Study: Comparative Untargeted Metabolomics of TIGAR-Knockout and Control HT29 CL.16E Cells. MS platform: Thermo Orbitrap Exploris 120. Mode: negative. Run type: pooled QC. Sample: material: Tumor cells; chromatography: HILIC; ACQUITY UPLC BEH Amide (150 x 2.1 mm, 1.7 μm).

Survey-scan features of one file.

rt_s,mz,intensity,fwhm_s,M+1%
205,85.0043,4.5e5,2,-
205,132.9294,3.9e6,3,-
205,183.9675,2.7e6,29,9
205,87.0451,1.8e6,14,-
205,75.2779,9.4e5,2,-
205,182.9590,6.4e5,12,-
206,171.8319,7.9e5,5,-
206,587.3985,6.7e5,3,-
206,167.8367,2.1e6,8,-
207,586.3951,2.0e6,4,-
207,164.9550,1.8e6,4,-
207,132.8679,1.3e6,5,-
207,306.0402,1.2e6,6,10
207,114.9363,3.3e6,1,-
207,182.9598,4.6e5,6,-
207,112.9856,1.7e6,2,-
208,114.9363,3.2e6,1,-
208,171.0663,1.8e6,5,13
209,437.2670,3.7e6,4,17
209,127.0765,7.1e5,4,-
209,569.2650,6.5e5,16,-
209,114.9363,3.5e6,3,-
209,123.9021,2.0e6,11,-
209,565.3628,9.6e5,2,21
209,312.1566,5.8e5,5,24
209,582.3415,3.5e6,4,28
209,435.2513,1.0e6,5,27
209,171.8318,8.1e5,5,-
210,132.9294,3.4e6,5,-
210,638.4134,7.9e5,7,42
210,250.0391,1.0e6,3,-
210,224.0928,5.4e5,15,-
210,198.9918,4.3e5,3,-
210,570.3416,8.1e5,4,30
210,146.9261,1.7e6,4,-
211,114.9363,3.2e6,2,-
211,409.2355,3.0e6,3,18
211,580.3256,6.1e5,4,-
211,537.3308,5.4e5,3,-
211,123.9021,2.2e6,4,-
